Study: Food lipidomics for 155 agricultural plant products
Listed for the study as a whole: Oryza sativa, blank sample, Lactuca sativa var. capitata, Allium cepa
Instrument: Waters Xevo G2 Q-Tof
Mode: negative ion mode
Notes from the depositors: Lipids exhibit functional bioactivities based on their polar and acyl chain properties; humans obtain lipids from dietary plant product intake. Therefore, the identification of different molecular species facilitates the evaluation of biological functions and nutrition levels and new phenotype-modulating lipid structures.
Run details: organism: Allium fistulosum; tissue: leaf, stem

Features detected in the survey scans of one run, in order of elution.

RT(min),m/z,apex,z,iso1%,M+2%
2.20,320.7190,4.4e2,-,-,-
2.20,199.8034,4.3e2,-,-,-
2.21,297.8685,3.3e2,-,-,-
2.21,123.0534,2.2e2,-,-,-
2.21,399.2758,1.9e2,-,-,-
2.22,478.1345,3.4e2,-,-,-
2.22,195.8121,7.3e2,-,-,-
2.22,160.8461,2.7e2,-,-,-
2.23,600.3487,4.7e2,-,-,-
2.23,663.3406,2.7e2,-,-,-
2.24,124.0537,2.7e2,-,-,-
2.24,144.8836,2.5e2,-,-,-
2.24,612.3709,4.2e2,-,-,-
2.24,303.9419,3.2e2,-,-,-
2.25,158.9754,7.3e2,-,-,-
2.25,144.9214,2.2e2,-,-,-
2.25,494.2934,1.8e2,-,-,-
2.25,263.8862,5.6e2,-,-,-
2.25,137.0098,4.6e2,-,-,-
2.25,671.4707,3.4e2,-,-,-
2.26,223.8401,3.7e2,-,-,-
2.26,160.8399,3.5e2,-,-,-
2.26,259.8196,2.9e2,-,-,-
2.26,210.9479,2.4e2,-,-,-
2.26,301.8604,2.0e2,-,-,-
2.26,693.4511,3.4e2,-,-,-
2.26,255.8207,3.9e2,-,-,-
2.26,106.0393,1.8e2,-,-,-
2.27,670.4534,3.2e2,-,-,-
2.28,661.4267,3.5e2,-,-,-
2.28,297.8717,3.9e2,-,-,-
2.29,303.9385,2.6e2,-,-,-
2.29,660.4332,5.0e2,-,-,-
2.29,182.8406,2.4e2,-,-,-
2.29,324.7172,1.9e2,-,-,-
2.29,257.8225,6.4e2,-,-,-
2.29,199.8079,4.0e2,-,-,-
2.30,144.9251,2.3e2,-,-,-
2.31,144.8814,3.2e2,-,-,-
2.31,695.4577,2.3e2,-,-,-
2.32,226.8928,6.0e2,-,-,-
2.32,671.4650,3.8e2,-,-,-
2.32,669.4520,7.3e2,-,-,-
2.32,261.8927,6.0e2,-,-,-
2.33,401.9235,1.9e2,-,-,-
2.33,223.8378,1.9e2,-,-,-
2.33,320.7161,6.0e2,-,-,-
2.33,210.9512,2.1e2,-,-,-
2.34,303.9395,2.2e2,-,-,-
2.34,197.8116,4.2e2,-,-,-
2.35,438.0620,2.0e2,-,-,-
2.36,109.0409,6.1e2,-,-,-
2.36,177.9017,2.1e2,-,-,-
2.36,691.4269,2.4e2,-,-,-
2.37,320.7124,4.9e2,-,-,-
2.37,144.8800,3.3e2,-,-,-
2.37,106.0432,2.4e2,-,-,-
2.37,261.8898,5.3e2,-,-,-
2.37,610.3679,2.8e2,-,-,-
2.38,110.0452,3.2e2,-,-,-
2.38,174.9553,2.9e2,-,-,-
2.38,227.2061,2.2e2,-,-,-
2.39,167.8759,3.3e2,-,-,-
2.39,658.4095,7.4e2,-,-,-
2.39,199.8044,4.3e2,-,-,-
2.39,137.0066,2.6e2,-,-,-
2.39,194.0848,2.5e2,-,-,-
2.41,134.8951,3.5e2,-,-,-
2.41,134.0353,2.8e2,-,-,-
2.41,635.3971,5.4e2,-,-,-
2.41,109.0385,5.9e2,-,-,-
2.41,669.4509,5.2e2,1,50,-
2.41,142.8793,4.5e2,-,-,-
2.41,303.9404,3.0e2,-,-,-
2.41,299.8653,2.2e2,-,-,-
2.42,257.8182,4.6e2,-,-,-
2.42,637.3893,2.9e2,-,-,-
2.43,322.7143,3.6e2,-,-,-
2.43,297.8638,2.8e2,-,-,-
2.43,671.4590,4.9e2,-,-,-
2.43,261.8858,3.5e2,-,-,-
2.43,174.9557,2.9e2,-,-,-
2.43,164.8371,2.3e2,-,-,-
2.44,299.8699,4.1e2,-,-,-
2.44,199.8066,3.3e2,-,-,-
2.44,142.8834,2.9e2,-,-,-
2.44,717.4312,2.7e2,-,-,-
2.44,162.8382,2.5e2,-,-,-
2.44,263.8866,4.7e2,-,-,-
2.44,662.4212,2.7e2,-,-,-
2.45,691.4330,3.6e2,-,-,-
2.45,263.8933,3.4e2,-,-,-
2.45,636.4200,7.9e2,1,43,-
2.45,695.4582,2.8e2,-,-,-
2.46,399.9331,1.8e2,-,-,-
2.46,197.8041,3.2e2,-,-,-
2.46,160.8381,2.4e2,-,-,-
2.47,454.1329,2.3e2,-,-,-
2.49,182.8394,2.8e2,-,-,-
2.49,257.8180,6.2e2,-,-,-
